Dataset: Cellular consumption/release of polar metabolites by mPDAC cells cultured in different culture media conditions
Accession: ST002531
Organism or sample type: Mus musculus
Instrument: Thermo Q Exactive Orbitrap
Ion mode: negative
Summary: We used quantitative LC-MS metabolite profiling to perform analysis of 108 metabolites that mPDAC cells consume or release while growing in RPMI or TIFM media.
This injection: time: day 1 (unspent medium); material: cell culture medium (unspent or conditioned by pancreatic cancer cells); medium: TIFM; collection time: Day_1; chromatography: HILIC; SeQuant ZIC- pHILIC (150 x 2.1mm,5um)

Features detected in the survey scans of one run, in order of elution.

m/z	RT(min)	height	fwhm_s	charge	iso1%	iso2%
150.964	7.50	2.6e4	14	-	-	-
155.948	7.50	2.6e4	23	-	-	-
335.905	7.50	2.6e4	31	-	-	-
179.087	7.50	2.5e4	18	-	-	-
255.883	7.50	2.2e4	28	-	-	-
164.037	7.50	2.0e4	44	-	-	-
177.035	7.50	2.0e4	13	-	-	-
336.901	7.52	8.7e4	36	-	-	-
135.946	7.52	7.1e4	22	-	-	-
173.083	7.52	3.3e4	14	-	-	-
330.864	7.52	3.1e4	23	-	-	-
332.862	7.52	2.5e4	43	-	-	-
376.937	7.52	2.4e4	8	-	-	-
310.905	7.54	2.0e5	32	-	-	-
292.894	7.54	5.1e4	32	-	-	-
127.949	7.54	4.1e4	11	-	-	-
137.988	7.54	3.8e4	11	-	-	-
286.914	7.54	3.8e4	23	-	-	-
433.045	7.54	3.8e4	10	-	-	-
414.879	7.54	3.4e4	19	-	-	-
485.137	7.54	2.9e4	16	-	-	-
270.891	7.54	2.8e4	22	-	-	-
355.944	7.54	2.1e4	18	-	-	-
254.884	7.56	1.5e5	48	-	-	-
411.093	7.56	1.0e5	20	1	22	-
259.078	7.56	9.1e4	12	-	-	-
196.905	7.56	7.5e4	75	-	-	-
236.955	7.56	6.2e4	36	-	-	-
277.966	7.56	5.9e4	73	-	-	-
234.923	7.56	5.1e4	17	-	-	-
311.904	7.56	4.4e4	16	-	-	-
274.883	7.56	4.4e4	55	-	-	-
406.906	7.56	1.9e4	11	-	-	-
174.956	7.58	1.9e5	38	-	-	-
252.886	7.58	1.3e5	44	-	-	-
233.926	7.58	7.2e4	34	-	-	-
161.068	7.58	6.3e4	10	-	-	-
105.937	7.58	5.0e4	71	-	-	-
233.976	7.58	3.2e4	31	-	-	-
351.863	7.58	2.7e4	56	-	-	-
339.203	7.58	2.6e4	67	-	-	-
81.046	7.58	2.6e4	32	-	-	-
103.016	7.58	2.4e4	10	-	-	-
339.994	7.58	2.4e4	7	-	-	-
154.949	7.60	2.1e5	37	-	-	-
263.146	7.60	9.0e4	12	-	-	-
276.934	7.60	6.7e4	44	-	-	-
311.954	7.60	3.3e4	8	-	-	-
215.069	7.60	3.1e4	10	-	-	-
450.983	7.60	2.5e4	10	-	-	-
365.991	7.60	2.2e4	8	-	-	-
94.971	7.60	2.1e4	26	-	-	-
94.993	7.60	2.0e4	22	-	-	-
167.059	7.60	2.0e4	24	-	-	-
166.027	7.62	1.7e5	12	-	-	-
373.006	7.62	1.2e5	11	1	15	-
313.934	7.62	1.0e5	38	-	-	-
241.107	7.62	5.2e4	13	-	-	-
336.010	7.62	4.3e4	10	-	-	-
270.113	7.62	3.5e4	12	-	-	-
370.872	7.62	3.5e4	20	-	-	-
128.073	7.64	2.2e5	13	1	8	-
171.068	7.64	1.3e5	13	-	-	-
116.067	7.64	6.0e4	5	-	-	-
75.009	7.64	4.0e4	19	-	-	-
368.018	7.64	3.8e4	8	-	-	-
312.902	7.64	3.0e4	37	-	-	-
292.036	7.64	2.7e4	14	-	-	-
423.932	7.64	2.4e4	11	-	-	-
116.083	7.64	1.9e4	6	-	-	-
162.044	7.66	1.1e5	12	-	-	-
358.883	7.66	2.9e4	25	-	-	-
474.846	7.66	2.7e4	16	-	-	-
145.057	7.66	2.5e4	5	-	-	-
103.023	7.66	2.3e4	10	-	-	-
128.998	7.66	2.1e4	31	-	-	-
159.068	7.68	5.5e4	14	-	-	-
637.982	7.68	3.1e4	22	-	-	-
134.974	7.68	2.7e4	30	-	-	-
206.952	7.68	2.1e4	37	-	-	-
291.039	7.70	3.6e4	8	-	-	-
91.041	7.70	3.1e4	33	-	-	-
351.074	7.70	3.0e4	8	-	-	-
212.061	7.70	2.9e4	14	-	-	-
120.333	7.70	2.4e4	6	-	-	-
140.920	7.70	2.3e4	37	-	-	-
151.019	7.72	4.7e4	12	-	-	-
117.070	7.72	3.6e4	8	-	-	-
80.966	7.72	2.7e4	31	-	-	-
195.161	7.72	2.4e4	6	-	-	-
215.058	7.72	2.4e4	25	-	-	-
76.873	7.72	2.3e4	6	-	-	-
141.925	7.72	2.0e4	32	-	-	-
116.085	7.72	1.9e4	10	-	-	-
116.062	7.72	1.9e4	10	-	-	-
151.020	7.73	7.6e4	13	-	-	-
249.105	7.73	4.2e4	13	-	-	-
175.063	7.73	2.0e4	12	-	-	-
314.078	7.73	1.9e4	8	-	-	-
258.923	7.75	6.1e4	35	-	-	-
